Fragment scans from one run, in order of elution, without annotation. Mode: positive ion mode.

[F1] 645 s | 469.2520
469.2510=999,
461.2696=62,
415.1884=17,
100.9921=13,
438.7615=12,
262.1310=12,
133.0829=10,
67.0128=8,
277.0844=8,
381.2473=7,
275.1081=7,
221.1370=6

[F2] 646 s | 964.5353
964.5342=999,
963.0327=111,
962.4890=111,
962.9152=64,
962.8553=64,
962.4024=53,
954.9764=51,
962.6534=51,
958.1857=51,
835.0507=50,
959.9130=50,
961.0615=50,
502.7855=32,
900.2175=30,
855.7406=29,
953.4097=22,
76.8768=21,
573.1368=20

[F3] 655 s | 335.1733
277.0991=999,
233.0688=993,
89.0608=680,
144.0723=515,
302.8788=406,
161.0662=400,
141.1129=378,
218.1022=348,
133.0831=347,
289.1360=338,
284.9347=333,
284.1440=304,
183.0717=275,
227.1824=270,
237.0576=269,
262.2070=261,
284.8474=182,
174.0657=138

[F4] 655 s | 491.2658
491.2650=999,
483.2774=45,
483.7767=24,
176.9170=15,
321.1382=12,
255.1514=11

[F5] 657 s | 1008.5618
1008.5625=999,
1005.9653=90,
1006.3282=77,
1006.9727=69,
958.6628=69,
817.9144=69,
1004.2701=69,
967.2369=68,
379.2364=68,
980.9516=68,
862.7233=68,
1002.0889=68,
1005.7617=68,
920.1056=68,
912.7136=67,
863.6137=67,
1005.3528=67,
859.6029=60

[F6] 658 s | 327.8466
327.8447=999,
233.7907=52,
89.0585=42,
219.1145=6,
295.1427=5

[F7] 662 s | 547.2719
524.2670=999,
524.7730=425,
502.2556=198,
233.0709=137,
502.7533=85,
277.0993=73,
525.2725=52,
303.1114=34,
476.6564=33,
145.0182=30,
480.2400=27,
189.0437=26,
392.1925=25,
149.0968=25,
259.0830=23,
203.1030=22,
133.0860=22

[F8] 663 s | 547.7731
524.2677=999,
524.7706=737,
525.2696=279,
233.0706=219,
502.2590=141,
277.0942=109,
189.0446=107,
449.2263=73,
145.0192=54,
525.7720=48,
303.1136=37,
458.7254=33,
414.7043=29,
436.2219=27,
370.1802=27,
259.0878=26,
405.2017=25,
417.7474=25

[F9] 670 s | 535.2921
535.2911=999,
177.1134=24,
532.5782=19,
527.3114=19,
89.0600=18,
527.8103=12,
483.8036=8,
483.2770=7,
513.2806=7,
133.0864=6

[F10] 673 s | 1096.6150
1096.6136=999,
1094.7974=53,
1094.0707=52,
988.2335=51,
1047.3760=50,
956.0245=50,
908.2440=49,
1087.0388=42,
987.1777=39,
207.1368=23,
387.2115=21,
953.6313=16,
656.7030=15,
1085.7375=11,
917.7307=11,
1091.7932=10,
988.3380=9

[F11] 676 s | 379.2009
379.1995=999,
89.0601=61,
262.1230=34,
114.0393=31,
259.8335=30,
73.0644=22,
189.0426=21,
284.1351=20,
145.0175=20,
219.0805=18,
326.2772=18,
215.0561=17,
183.0745=16,
364.8641=15,
129.0398=14,
277.0937=14,
365.1455=14,
306.1524=14

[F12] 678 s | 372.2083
89.0607=999,
131.0614=727,
152.0569=285,
64.0075=210,
111.0576=178,
73.0637=172,
196.0877=170,
174.0715=140,
102.0477=127,
233.0696=112,
91.0774=94,
146.0682=94,
240.1155=87,
108.0308=87,
177.1140=85,
350.1714=85,
175.1008=77,
307.1501=73

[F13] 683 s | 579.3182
579.3165=999,
571.3271=25,
554.2438=21,
306.1574=18,
571.2744=15,
254.1441=13,
565.0310=11,
561.3199=8,
133.0827=8,
549.8231=7,
536.2918=6,
416.2239=6,
175.0999=6,
352.0497=5

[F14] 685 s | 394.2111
394.2104=999,
388.8898=25,
196.0908=13,
375.7884=10

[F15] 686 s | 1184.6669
1184.6689=999,
1182.4410=69,
1180.8655=57,
1181.9054=57,
959.8577=56,
1080.6437=55,
1176.2349=53,
1183.1365=49,
718.3438=46,
1051.8595=39,
1182.5599=23,
904.3722=21,
448.2563=21,
131.0834=18,
1064.2375=17,
1108.8439=16,
662.0673=16,
378.2480=15

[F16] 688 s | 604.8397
604.3384=999,
604.8400=688

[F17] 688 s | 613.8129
590.3069=999,
590.8099=466,
591.3096=167,
233.0708=101,
83.0488=101,
568.2906=78,
183.1144=74,
95.0491=72,
79.0536=71,
89.0587=71,
133.1005=67,
209.1240=66,
591.3486=62,
568.7966=59,
167.1056=56,
351.2169=50,
277.0889=49,
480.2377=48

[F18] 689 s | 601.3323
601.3309=999,
509.3868=20,
240.1210=19,
91.0749=19,
582.3275=14,
593.3464=13,
571.3230=12,
593.8364=9,
572.2700=9,
221.1365=8,
599.4145=6,
133.0845=5,
437.2400=5,
579.3117=5

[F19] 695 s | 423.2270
423.2256=999,
133.0875=35,
240.1091=26,
358.8340=22,
254.1346=21,
89.0612=18,
409.1759=13,
73.0308=13,
350.1887=12,
189.0412=12,
67.0125=11,
144.0761=10,
59.0482=10,
233.0669=9,
416.2057=9,
277.0979=9,
221.1387=8,
79.0518=7

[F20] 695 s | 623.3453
623.3445=999,
615.3594=21,
621.4653=16,
240.1198=12,
218.0989=11,
593.3412=10,
615.8573=6,
133.0860=6,
593.8466=5

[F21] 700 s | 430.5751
89.0600=999,
131.0594=764,
174.0721=340,
133.0861=233,
146.0717=176,
196.0854=136,
64.0088=119,
152.0561=98,
197.0880=89,
115.0757=86,
232.1257=72,
218.0986=68,
87.0427=65,
380.6955=62,
365.1458=61,
134.0919=59,
240.1118=49,
277.0991=47

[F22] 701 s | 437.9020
437.9019=999,
177.1180=29,
133.0852=25,
386.0296=22,
89.0590=22,
423.2360=20,
423.8916=18,
277.0954=18,
196.0883=17,
218.0976=16,
90.0605=16,
118.0494=16,
276.1504=16,
227.1074=15,
233.0654=14,
307.1380=14,
311.1620=14,
166.0820=13

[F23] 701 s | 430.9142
89.0601=999,
131.0618=402,
133.0856=341,
174.0719=291,
196.0854=240,
130.0476=192,
152.0607=124,
90.0642=119,
73.0637=112,
218.1017=110,
146.0681=109,
86.0212=90,
306.1523=81,
101.0309=68,
248.1142=63,
284.1389=58,
337.6687=55,
277.0970=54

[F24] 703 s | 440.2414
272.8318=999,
416.2540=720,
177.1111=693,
302.1552=605,
351.1728=542,
232.1223=415,
404.9308=404,
254.1448=393,
421.3566=359,
421.1381=354

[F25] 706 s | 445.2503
89.0598=999,
131.0593=468,
133.0864=389,
152.0598=351,
174.0739=243,
196.0860=179,
58.0410=124,
86.0220=115,
177.1114=112,
80.0552=110,
146.0700=101,
175.0882=92,
64.0082=88,
262.1287=71,
306.1551=69,
372.1902=68,
90.0625=61,
177.0929=51

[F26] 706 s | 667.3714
667.3712=999,
133.0867=21,
210.1140=19,
660.3472=16,
664.5609=15,
664.2570=15,
631.8732=14,
457.9007=9,
635.0668=8,
637.8694=7,
262.1332=7,
204.8869=6,
483.9590=6,
605.7662=6,
134.0884=5,
659.2265=5,
573.8031=5

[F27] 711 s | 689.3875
689.3847=999,
659.3867=21,
188.1017=17,
685.6909=16,
166.0871=13,
133.0836=11,
645.6478=11,
647.1273=10,
262.1317=7,
681.3936=6,
430.2423=5

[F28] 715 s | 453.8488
453.8485=999,
447.2744=81,
447.9447=34,
444.3289=21,
287.1650=19,
265.1707=18,
375.2204=12,
55.0534=11

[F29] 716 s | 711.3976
711.3976=999,
89.0609=17,
701.5949=16,
623.1708=16,
681.4118=14,
681.8998=14,
367.1681=11,
188.0999=10,
276.1543=10,
177.1105=7,
703.4072=7,
421.9387=6,
552.9488=6,
543.7000=5

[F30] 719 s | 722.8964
722.8943=999,
692.4247=87,
692.9241=75,
712.0531=26,
720.4324=25,
686.3389=25,
702.2754=25,
540.3929=14,
540.5346=14,
537.8335=12,
301.1777=11,
693.4285=11,
89.0569=11,
311.1809=10,
687.1249=10,
683.6714=9,
700.3801=9,
714.3800=9

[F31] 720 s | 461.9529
461.9519=999,
221.1393=65,
243.1541=48,
177.1135=39,
265.1641=31,
199.1263=29,
309.1925=29,
89.0603=18,
287.1801=13,
353.2170=13,
287.6883=12,
447.2791=10,
397.2504=10,
331.2043=7,
133.0861=7,
102.0693=7,
459.2808=7,
80.0553=6

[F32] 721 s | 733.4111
733.4102=999,
728.8211=18,
684.6373=17,
728.4000=17,
648.0464=16,
133.0849=14,
713.7129=12,
649.2882=11,
265.1670=10,
595.1867=9,
356.7160=9,
648.1198=8,
713.7487=7,
728.5387=7,
703.4119=7,
67.0150=6,
725.9319=6,
638.9595=5

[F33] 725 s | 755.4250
755.4229=999,
725.4250=15,
753.4519=15,
753.8982=15,
673.4079=14,
753.0117=14,
707.2960=14,
749.9829=14,
89.0608=13,
725.9208=11,
460.2464=9,
747.4306=9,
188.1066=8,
210.1190=8,
196.0882=7,
349.1805=6,
627.3137=5,
546.4370=5

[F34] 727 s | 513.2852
513.2875=999,
506.9606=18,
316.8547=16,
372.1833=15,
188.0973=14,
507.2826=12,
89.0614=11,
341.1878=10,
511.2331=6,
265.1644=6

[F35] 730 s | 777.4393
777.4365=999,
747.4421=27,
770.9744=18,
775.7995=18,
768.5576=18,
210.1216=18,
771.1553=18,
774.6235=18,
769.4537=16,
770.9161=15,
188.1026=13,
100.9927=13,
771.9276=12,
166.0888=11,
133.0872=11,
747.9418=11,
265.1664=10,
89.0582=9

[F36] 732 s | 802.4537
802.4569=999,
800.5648=8,
800.5114=8,
799.1698=7,
753.8021=7,
789.5190=7,
636.3965=5

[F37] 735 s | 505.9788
505.9777=999,
265.1673=34,
221.1381=28,
177.1122=21,
133.0868=19,
243.1517=18,
353.2140=16,
287.1822=13,
331.2043=11,
155.0981=10,
309.1909=10,
80.0550=10,
199.1266=9,
87.0418=8,
124.0794=8,
286.1676=8,
485.2906=7,
309.6937=7

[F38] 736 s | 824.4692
824.4694=999,
803.6165=6,
725.5198=6,
700.5128=6

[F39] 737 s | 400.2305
400.2305=999,
243.1527=55,
199.1247=49,
329.6827=39,
396.2430=38,
175.0867=35,
124.0798=29,
233.7880=27,
265.1656=21,
221.1411=20,
89.0591=19,
397.2374=18,
177.1115=18,
219.1154=18,
292.8245=16,
380.8759=16,
134.0046=15,
133.0860=15

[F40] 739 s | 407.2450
407.2437=999,
243.1517=54,
221.1353=33,
402.0002=32,
188.1023=27,
402.2511=24,
199.1251=24,
347.9491=23,
80.0553=23,
177.1123=21,
287.1727=20,
232.1234=19,
146.0910=18,
317.1818=18,
396.2276=17,
288.1785=14,
331.1944=14,
302.1689=12

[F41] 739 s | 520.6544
520.6534=999,
243.1527=57,
199.1259=32,
221.1405=32,
265.1657=26,
287.1763=22,
89.0583=20,
485.2989=20,
177.1127=20,
133.0848=19,
309.1910=12,
505.9839=10,
353.2223=9,
146.0954=9,
323.8643=9,
161.1172=8,
307.1810=7,
290.7234=7

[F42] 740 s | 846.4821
846.4835=999,
803.8548=8,
814.4615=5

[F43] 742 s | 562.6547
562.6557=999,
133.0838=23,
559.0436=16,
307.1685=16,
328.9758=16,
177.1118=16,
542.9903=15,
543.3240=12,
542.6522=11,
89.0605=9,
459.2822=9,
548.6326=8,
547.9760=8,
394.2121=7,
263.1382=7,
398.9993=6,
484.0260=6

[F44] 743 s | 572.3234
572.3211=999,
89.0602=244,
133.0858=142,
67.0153=54,
87.0424=51,
102.0681=49,
177.0837=33,
177.1108=31,
90.0636=29,
131.0703=28,
155.0680=24,
542.6225=24,
254.1388=24,
188.0994=21,
221.1388=21,
514.3238=20,
560.6182=19,
155.0804=16

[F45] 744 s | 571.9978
572.0031=999,
133.0855=12,
441.7662=11,
311.1763=10,
276.1567=10,
566.0039=9,
177.1114=9,
265.1694=8,
331.1897=8,
301.8382=7,
565.0881=7,
89.0591=7,
188.1067=6,
331.2082=6,
463.2604=6,
254.1413=6,
542.6580=5,
430.2503=5

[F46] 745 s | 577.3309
577.3295=999,
557.3269=51,
558.0067=18,
89.0594=13,
477.9553=13,
262.1358=12,
133.0826=12,
571.0070=11,
512.9572=11,
557.6599=9,
117.0871=9,
254.1371=8,
563.3486=7

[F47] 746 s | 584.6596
584.6560=999,
89.0608=289,
133.0859=157,
177.1153=54,
166.0898=39,
67.0144=37,
144.0772=34,
73.0642=32,
188.1071=31,
87.0455=24,
276.1566=21,
73.0304=19,
74.0321=18,
146.0953=18,
60.0791=16,
80.0530=16,
161.0952=15,
569.9741=15

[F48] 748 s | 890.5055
890.5089=999,
890.0170=14

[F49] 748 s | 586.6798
586.6802=999,
89.0599=19,
221.1375=14,
199.1251=10,
133.0874=10,
353.2140=9,
572.0067=8,
102.0686=8,
345.8780=8,
177.1118=8,
219.1216=7,
188.1037=6,
166.0905=6,
287.1678=5

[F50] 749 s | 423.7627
423.7639=999,
221.1414=82,
265.1647=80,
133.0860=77,
177.1116=68,
243.1531=41,
309.1935=39,
199.1268=33,
146.0938=22,
236.1521=18,
287.1783=18,
80.0547=17,
87.0453=17,
353.2205=15,
102.0689=15,
371.2297=14,
155.1027=13,
411.9171=12

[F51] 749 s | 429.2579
429.2573=999,
243.1527=63,
424.2740=47,
133.0856=39,
424.0065=29,
221.1342=24,
188.1060=24,
358.9636=20,
302.1759=20,
287.1694=20,
345.8686=19,
232.1281=16,
301.8405=15,
407.4920=14,
358.7083=13,
199.1257=12,
177.1109=11,
424.5035=11

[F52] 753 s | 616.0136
616.0154=999,
604.0235=18,
560.0134=16,
243.1254=16,
227.7815=13,
257.1270=13,
609.0233=12,
89.0610=10

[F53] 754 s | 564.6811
564.6803=999,
265.1694=40,
221.1404=40,
243.1537=34,
155.1007=31,
177.1141=28,
309.1892=23,
133.0861=21,
396.2308=21,
544.5351=21,
80.0545=20,
435.0567=17,
102.0687=16,
503.3062=13,
73.0639=12,
287.1800=10,
375.2363=10,
529.8282=9

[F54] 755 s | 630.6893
630.6886=999,
563.5837=13,
617.4606=13,
629.0134=12,
616.0026=8,
410.8072=8,
616.3381=8,
623.6553=7,
610.0018=7,
624.6906=6

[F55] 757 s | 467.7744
243.1511=999,
133.0870=711,
221.1385=579,
265.1668=569,
177.1141=474,
353.2083=446,
155.1007=376,
89.0610=351,
462.7731=327,
102.0674=244,
455.9416=205,
287.1739=204,
463.0215=189,
338.8736=186,
167.0931=185,
386.4685=180,
190.1172=175,
235.8205=168

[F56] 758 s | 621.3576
621.3550=999,
601.6843=28,
619.3045=23,
601.3679=16,
571.3133=15,
263.1345=14,
471.7964=14,
512.6200=12,
233.7849=11,
364.7082=10,
131.0701=9

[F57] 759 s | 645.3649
645.3649=999,
639.0427=16,
638.6833=15,
638.7989=14,
639.2157=13,
623.6852=12,
643.2137=12,
636.2410=12,
616.6897=9,
639.6963=8,
89.0596=8,
554.3851=6,
624.3579=5

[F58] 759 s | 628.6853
628.6855=999,
609.0353=34,
608.7010=29,
623.3710=29,
609.3734=27,
579.0225=21,
609.3499=20,
240.7797=17,
493.8093=17,
221.1384=16,
322.1929=15,
89.0605=15,
616.6673=13,
608.0269=12,
235.7971=11,
199.1251=10,
235.1165=10,
593.9987=10

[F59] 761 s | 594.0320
594.0330=999,
133.0877=34,
243.1490=26,
397.2427=20,
265.1564=16,
73.0627=15,
331.7050=13,
529.3268=12,
441.2691=11,
551.3329=11,
221.1368=8,
309.1927=7,
588.3676=7,
85.9307=7,
442.2678=6,
439.0947=6

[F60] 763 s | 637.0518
637.0495=999,
89.0603=106,
243.1531=78,
133.0846=56,
117.0929=50,
102.0683=47,
405.2448=47,
629.4016=47,
177.1113=47,
634.2973=46,
155.0966=43,
565.6813=43,
573.9994=41,
232.1295=39,
90.0636=37,
336.8707=37,
196.0874=36,
397.2457=35

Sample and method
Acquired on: 6545 Q-TOF LC/MS
Study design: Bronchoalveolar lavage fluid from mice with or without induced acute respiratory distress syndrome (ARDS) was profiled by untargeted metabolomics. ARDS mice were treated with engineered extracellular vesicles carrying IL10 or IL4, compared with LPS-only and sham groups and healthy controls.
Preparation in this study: BALF extracted with chloroform-methanol-water (1:3:1); LC-MS/MS on Agilent 6545 Q-TOF, Poroshell 120 SB-C18 column (2.1x100 mm, 2.7 um), positive mode.
Run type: pooled QC
Title: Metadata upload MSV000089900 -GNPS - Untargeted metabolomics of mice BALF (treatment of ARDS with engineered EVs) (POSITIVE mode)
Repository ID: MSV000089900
